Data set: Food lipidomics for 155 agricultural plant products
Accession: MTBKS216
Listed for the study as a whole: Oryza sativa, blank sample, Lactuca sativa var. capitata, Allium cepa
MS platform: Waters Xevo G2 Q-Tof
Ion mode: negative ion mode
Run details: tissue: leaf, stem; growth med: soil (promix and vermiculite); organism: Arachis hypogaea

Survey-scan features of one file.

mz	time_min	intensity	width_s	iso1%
136.0500	9.66	2.6e2	2	-
669.4639	9.66	7.7e2	2	-
123.0586	9.67	2.9e2	4	-
1003.8545	9.68	2.6e2	1	-
243.9535	9.68	2.5e2	2	-
146.9640	9.68	3.3e2	2	-
261.8969	9.68	2.6e2	1	-
756.4389	9.68	2.0e2	4	-
221.8462	9.69	5.3e2	2	-
672.4634	9.69	5.1e2	1	-
673.4834	9.69	4.2e2	2	-
124.0507	9.69	3.9e2	2	-
101.9337	9.69	3.1e2	2	-
199.8011	9.69	2.7e2	4	-
130.0420	9.69	2.1e2	2	-
159.9787	9.70	3.8e2	2	-
670.4515	9.70	2.6e2	5	-
107.0240	9.70	2.3e2	2	-
951.5175	9.71	6.1e2	1	-
199.8048	9.72	4.5e2	2	-
697.4796	9.72	6.2e2	6	-
121.0369	9.72	2.3e2	3	-
1002.8404	9.72	8.1e2	3	-
937.5333	9.72	3.4e2	3	-
700.4939	9.73	2.1e2	3	-
109.0400	9.73	7.4e2	5	-
146.9667	9.73	5.3e2	3	-
199.8014	9.73	4.1e2	2	-
123.0547	9.73	3.0e2	3	-
670.4595	9.74	3.6e2	2	-
693.4556	9.74	3.2e2	3	-
1004.8545	9.74	2.0e2	3	-
195.8136	9.74	5.0e2	3	-
938.5278	9.74	3.1e2	3	-
297.8730	9.75	4.6e2	1	-
322.7125	9.75	3.8e2	2	-
164.8371	9.75	2.1e2	1	-
1003.8495	9.75	5.4e2	2	-
144.8857	9.75	4.1e2	2	-
255.8199	9.75	3.7e2	4	-
124.0497	9.75	3.6e2	2	-
156.8912	9.76	3.0e2	2	-
221.8433	9.76	5.4e2	2	-
101.9348	9.76	4.2e2	1	-
937.5412	9.77	3.4e2	5	-
106.0393	9.77	2.8e2	2	-
696.4713	9.77	3.2e2	4	-
672.4690	9.77	7.5e2	7	-
697.4940	9.77	4.0e2	1	-
123.0563	9.77	2.3e2	3	-
322.7164	9.78	6.1e2	2	-
146.8829	9.78	3.1e2	1	-
1002.8475	9.78	4.5e2	4	-
137.0253	9.79	4.1e2	2	-
199.8045	9.79	7.6e2	2	-
122.0357	9.79	2.5e2	2	-
144.8810	9.80	5.5e2	3	-
148.0536	9.80	2.6e2	2	-
937.5498	9.80	5.8e2	2	-
159.9778	9.80	2.9e2	3	-
121.0284	9.80	2.2e2	2	-
257.8177	9.81	4.0e2	3	-
102.9329	9.81	3.0e2	2	-
699.5061	9.82	2.6e2	2	-
697.4842	9.82	4.8e2	8	-
673.4834	9.82	3.5e2	3	-
160.0506	9.82	3.3e2	2	-
136.0530	9.83	2.5e2	3	-
182.8373	9.83	2.9e2	3	-
951.5213	9.83	2.6e2	2	-
322.7152	9.85	5.1e2	4	-
734.4577	9.85	2.7e2	2	-
669.4501	9.86	5.3e2	3	-
674.4841	9.86	2.6e2	1	-
485.2839	9.86	2.1e2	2	-
195.8101	9.86	6.0e2	4	-
101.9337	9.86	3.3e2	4	-
299.2006	9.87	9.2e2	8	-
699.4889	9.87	2.4e2	3	-
938.5282	9.87	5.8e2	1	-
221.8412	9.87	5.0e2	2	-
219.8474	9.87	4.4e2	2	-
138.0214	9.87	2.3e2	5	-
672.4768	9.88	4.6e2	5	-
134.0368	9.88	2.5e2	2	-
187.9447	9.89	4.9e2	3	-
199.8015	9.89	4.1e2	2	-
123.0574	9.89	2.6e2	4	-
756.4504	9.89	2.1e2	5	-
699.4999	9.89	4.9e2	4	-
695.4622	9.90	7.0e2	5	-
696.4830	9.90	3.4e2	2	-
319.2236	9.90	3.2e2	3	-
255.8177	9.90	2.8e2	3	-
201.9570	9.91	2.8e2	4	-
257.8209	9.91	2.1e2	3	-
219.8436	9.92	7.3e2	3	-
119.0263	9.92	3.2e2	2	-
261.8923	9.92	2.6e2	2	-
144.9219	9.92	4.2e2	2	-
115.9191	9.92	5.3e2	3	-
157.9293	9.93	2.5e2	3	-
219.8466	9.94	6.0e2	3	-
144.8783	9.94	4.9e2	1	-
162.8407	9.94	2.6e2	3	-
195.8126	9.95	5.0e2	2	-
670.4506	9.95	2.9e2	3	-
182.8376	9.95	3.4e2	2	-
197.8082	9.96	7.5e2	3	-
159.9770	9.96	3.5e2	3	-
319.2262	9.96	3.3e2	2	-
485.2794	9.96	3.2e2	1	-
697.4568	9.96	5.0e2	1	-
937.5358	9.96	4.3e2	2	-
195.8089	9.97	4.3e2	2	-
734.4542	9.97	3.1e2	2	-
101.9349	9.97	2.8e2	2	-
150.0660	9.97	3.3e2	2	-
134.0357	9.97	3.3e2	4	-
320.7169	9.98	4.6e2	2	-
146.9648	9.98	3.8e2	3	-
219.8471	9.99	5.1e2	1	-
695.4743	9.99	6.7e2	5	-
195.8115	9.99	6.6e2	7	-
322.7164	10.00	3.7e2	3	-
699.5032	10.00	4.5e2	1	-
144.8801	10.00	5.6e2	4	-
938.5255	10.00	3.4e2	1	-
320.7131	10.01	4.1e2	1	-
101.9316	10.01	3.6e2	2	-
939.5496	10.01	2.0e2	2	-
127.0498	10.01	4.7e2	2	-
221.8433	10.01	4.2e2	10	-
139.0054	10.01	3.3e2	2	-
123.0553	10.01	2.0e2	4	-
485.2839	10.02	7.0e2	1	-
318.7239	10.02	2.4e2	2	-
669.4416	10.02	3.1e2	2	-
136.0489	10.02	2.5e2	1	-
119.0263	10.02	2.1e2	2	-
735.4709	10.02	2.0e2	2	-
672.4682	10.03	5.8e2	2	48
322.7094	10.03	5.8e2	3	-
697.4813	10.03	6.8e2	2	-
197.8104	10.03	5.0e2	2	-
320.7169	10.04	5.2e2	2	-
672.4819	10.04	5.8e2	3	-
101.9342	10.04	2.7e2	2	-
698.4920	10.04	2.2e2	1	-
699.4969	10.05	5.1e2	2	-
696.4716	10.05	2.3e2	3	-
144.8827	10.06	4.1e2	2	-
142.8836	10.06	3.4e2	3	-
127.0499	10.06	2.1e2	2	-
938.5337	10.06	6.6e2	2	-
669.4527	10.07	7.0e2	6	-
136.0522	10.07	2.5e2	2	-
937.5155	10.07	6.3e2	3	-
160.8917	10.07	2.5e2	3	-
695.4641	10.08	7.5e2	5	-
137.0056	10.08	6.1e2	2	-
124.0563	10.08	2.4e2	2	-
320.7133	10.09	3.4e2	2	-
106.0384	10.09	2.3e2	2	-
673.4641	10.09	2.5e2	1	-
146.9629	10.10	5.3e2	2	-
672.4752	10.10	5.4e2	2	-
157.9301	10.10	2.2e2	2	-
160.9732	10.11	5.3e2	2	-
138.0195	10.11	2.9e2	2	-
182.8366	10.11	3.1e2	2	-
134.0329	10.11	2.4e2	3	-
319.2285	10.12	3.3e2	2	-
123.0569	10.12	2.4e2	1	-
146.9677	10.12	3.7e2	3	-
952.4975	10.12	3.2e2	2	-
695.4767	10.13	5.7e2	2	-
953.5172	10.13	2.8e2	5	-
938.5352	10.14	5.7e2	1	86
162.8958	10.14	2.6e2	3	-
144.8782	10.14	7.9e2	2	-
320.7130	10.14	5.0e2	4	-
130.0401	10.14	3.0e2	3	-
673.4775	10.15	3.5e2	2	-
137.0340	10.15	2.3e2	2	-
255.8221	10.15	2.0e2	4	-
112.9876	10.15	2.8e2	2	-
697.4856	10.16	2.2e2	4	-
951.5192	10.16	7.3e2	2	-
199.8072	10.16	3.3e2	3	-
693.4390	10.16	3.0e2	3	-
802.5574	10.16	4.3e2	3	-
182.8375	10.17	3.8e2	1	-
672.4810	10.18	4.5e2	2	-
106.0419	10.18	3.5e2	2	-
696.4654	10.18	2.8e2	4	-
322.7172	10.18	5.6e2	1	-
187.9450	10.18	4.2e2	3	-
219.8439	10.19	7.2e2	5	-
320.7180	10.19	3.3e2	5	-
756.4456	10.19	2.5e2	1	-
955.5292	10.19	2.4e2	2	-
159.8903	10.20	2.8e2	2	-
695.4698	10.20	9.6e2	2	-
144.8829	10.20	4.6e2	5	-
197.8101	10.21	7.5e2	5	-
951.5300	10.21	5.0e2	1	-
672.4701	10.21	4.5e2	2	-
697.4787	10.21	3.9e2	4	-
322.7117	10.21	7.7e2	2	-
938.5373	10.21	7.1e2	2	-
199.8037	10.21	6.0e2	1	-
954.5237	10.22	5.7e2	1	-
696.4739	10.22	2.6e2	3	-
195.8128	10.22	5.9e2	5	-
939.5448	10.22	4.4e2	2	-
699.5023	10.23	8.7e2	2	-
344.1921	10.23	3.0e2	2	-
146.9679	10.23	2.8e2	2	-
136.0495	10.23	5.1e2	2	-
142.8805	10.23	4.9e2	2	-
221.8439	10.23	4.7e2	3	-
939.5311	10.24	4.6e2	2	-
255.8246	10.24	3.3e2	2	-
257.8177	10.24	2.1e2	2	-
127.0544	10.24	2.0e2	3	-
101.9352	10.24	3.7e2	2	-
195.8087	10.24	5.6e2	6	-
261.8891	10.24	3.0e2	3	-
159.8914	10.25	3.3e2	2	-
319.2193	10.25	3.1e2	2	-
134.0355	10.25	2.9e2	2	-
130.0412	10.25	2.6e2	3	-
146.9642	10.26	4.9e2	3	-
697.4735	10.26	4.8e2	2	-
691.4403	10.26	2.0e2	1	-
430.6260	10.27	3.1e2	3	-
695.4634	10.27	5.8e2	2	-
673.4829	10.27	4.5e2	3	-
315.1947	10.27	3.5e2	3	-
107.0255	10.27	2.1e2	3	-
159.9743	10.28	2.0e2	3	-
699.4930	10.29	3.4e2	4	-
120.0575	10.29	3.0e2	2	-
221.8415	10.29	5.2e2	1	-
322.7200	10.30	5.2e2	3	-
162.8403	10.30	2.8e2	2	-
199.8060	10.30	4.6e2	2	-
693.4466	10.30	3.8e2	2	-
195.8122	10.31	6.0e2	1	-
106.0400	10.31	2.2e2	4	-
219.8457	10.31	7.1e2	6	-
157.9331	10.31	4.1e2	2	-
363.9531	10.31	2.9e2	2	-
101.9338	10.31	2.6e2	3	-
148.0471	10.32	4.6e2	2	-
699.4998	10.32	3.0e2	2	-
124.0531	10.32	2.9e2	4	-
937.5254	10.32	3.4e2	4	-
261.8903	10.32	2.5e2	1	-
695.4673	10.33	6.9e2	4	51
123.0537	10.33	2.4e2	1	-
255.8253	10.34	3.2e2	4	-
201.9567	10.34	3.6e2	3	-
319.2322	10.34	3.1e2	2	-
134.0351	10.34	2.6e2	4	-
300.2058	10.34	2.4e2	2	-
137.0360	10.35	3.4e2	2	-
324.7151	10.35	3.0e2	2	-
146.8810	10.35	2.6e2	3	-
938.5451	10.35	2.8e2	3	54
146.9668	10.36	2.8e2	3	-
669.4552	10.37	6.0e2	3	-
106.0412	10.37	4.3e2	2	-
136.0523	10.37	2.4e2	5	-
101.9341	10.37	2.0e2	2	-
142.8806	10.37	7.1e2	5	-
669.4383	10.38	7.5e2	2	-
221.8386	10.38	3.4e2	2	-
134.0352	10.38	3.2e2	1	-
780.4443	10.38	2.0e2	2	-
195.8079	10.39	6.5e2	3	-
159.9768	10.39	3.7e2	3	-
937.5365	10.40	8.0e2	2	49
322.7148	10.40	4.7e2	3	-
951.5239	10.40	3.6e2	1	-
485.2849	10.40	2.5e2	2	-
157.9332	10.40	2.2e2	2	-
199.8074	10.41	3.1e2	1	-
673.4775	10.41	3.1e2	3	-
123.0556	10.42	2.7e2	4	-
430.6376	10.42	2.1e2	3	-
115.9217	10.42	2.1e2	2	-
109.0429	10.42	7.9e2	5	-
669.4536	10.42	3.2e2	1	-
144.9211	10.42	2.1e2	2	-
299.2011	10.43	7.9e2	3	-
698.4889	10.43	2.1e2	2	-
159.9798	10.44	7.2e2	2	-
136.0516	10.44	2.4e2	4	-
320.7166	10.45	6.5e2	2	-
219.8461	10.45	6.3e2	2	-
672.4632	10.45	5.4e2	3	-
124.0454	10.45	2.7e2	2	-
939.5376	10.45	2.4e2	5	-
699.4863	10.46	5.3e2	2	-
951.4990	10.46	3.3e2	3	-
106.0388	10.46	2.4e2	2	-
107.0258	10.46	2.2e2	2	-
109.0394	10.46	6.6e2	2	-
938.5467	10.46	4.0e2	2	-
162.8925	10.47	2.4e2	3	-
322.7161	10.47	6.0e2	4	-
696.4712	10.47	5.2e2	1	-
245.9427	10.47	4.5e2	2	-
697.4780	10.47	4.2e2	5	-
673.4736	10.47	2.6e2	2	-
695.4663	10.48	5.1e2	4	-
430.6293	10.48	4.5e2	2	-
199.8042	10.48	4.0e2	2	-
758.4592	10.48	2.5e2	6	-
257.8196	10.50	3.5e2	2	-
106.0384	10.50	2.8e2	2	-
255.8230	10.50	2.1e2	3	-
142.8844	10.50	3.2e2	3	-
195.8113	10.50	5.8e2	8	-
699.5011	10.50	3.8e2	3	-
109.0412	10.51	7.8e2	9	-
107.0270	10.51	2.9e2	1	-
146.9655	10.51	5.0e2	3	-
953.5003	10.51	3.5e2	2	-
124.0526	10.51	2.4e2	3	-
698.4803	10.51	2.4e2	4	-
200.8577	10.51	2.1e2	2	-
199.8045	10.52	5.0e2	6	-
134.8927	10.52	3.6e2	1	-
729.4095	10.52	2.0e2	4	-
187.9407	10.53	2.4e2	2	-
300.1994	10.53	2.2e2	2	-
693.4642	10.53	3.0e2	3	-
143.9512	10.53	2.2e2	3	-
150.0662	10.54	7.0e2	3	-
231.9285	10.54	3.0e2	2	-
101.9343	10.54	2.3e2	4	-
121.0446	10.55	3.0e2	2	-
324.7143	10.55	2.1e2	2	-
106.0425	10.55	2.5e2	5	-
937.5177	10.55	2.4e2	3	-
669.4482	10.55	4.6e2	1	-
110.0369	10.55	3.0e2	2	-
344.1810	10.55	2.7e2	3	-
112.9898	10.55	2.1e2	2	-
139.0119	10.56	5.9e2	1	-
261.8935	10.56	5.5e2	1	-
696.4603	10.57	4.5e2	2	-
195.8108	10.58	9.3e2	2	-
697.4676	10.58	5.4e2	4	-
322.7116	10.58	4.5e2	3	-
112.9984	10.58	2.4e2	2	-
195.8152	10.58	5.8e2	3	-
204.9368	10.58	2.4e2	2	-
938.5381	10.58	3.0e2	2	-
144.8780	10.59	3.3e2	3	-
699.4937	10.59	2.7e2	3	-
300.1968	10.59	5.2e2	2	-
146.9642	10.59	3.9e2	4	-
695.4624	10.60	6.2e2	6	-
324.7189	10.60	2.4e2	4	-
123.0584	10.60	3.2e2	2	-
199.8075	10.60	2.9e2	2	-
101.9372	10.60	2.1e2	3	-
136.0531	10.61	2.6e2	2	-
164.8401	10.61	2.5e2	3	-
699.4832	10.61	2.4e2	2	-
299.1977	10.61	8.2e2	7	-
670.4525	10.61	3.5e2	2	-
485.2910	10.61	3.1e2	3	-
299.2035	10.61	6.9e2	2	-
693.4510	10.61	3.0e2	3	-
146.8804	10.61	2.7e2	2	-
182.8376	10.61	2.2e2	3	-
221.8448	10.62	6.4e2	2	-
219.8446	10.62	5.5e2	4	-
134.0423	10.62	3.2e2	2	-
199.8014	10.63	3.8e2	3	-
320.7114	10.63	5.4e2	2	-
756.4352	10.63	3.3e2	3	-
142.8802	10.63	3.2e2	5	-
318.7143	10.64	3.1e2	2	-
197.8060	10.65	7.0e2	4	-
182.8322	10.65	4.1e2	3	-
669.4396	10.65	5.4e2	2	-
160.8392	10.66	2.8e2	2	-
197.8090	10.66	9.3e2	7	-
145.9261	10.66	4.7e2	2	-
324.7127	10.66	2.5e2	3	-
106.0426	10.67	2.9e2	3	-
199.8054	10.67	4.4e2	2	-
101.9311	10.67	2.2e2	2	-
130.0397	10.69	5.8e2	2	-
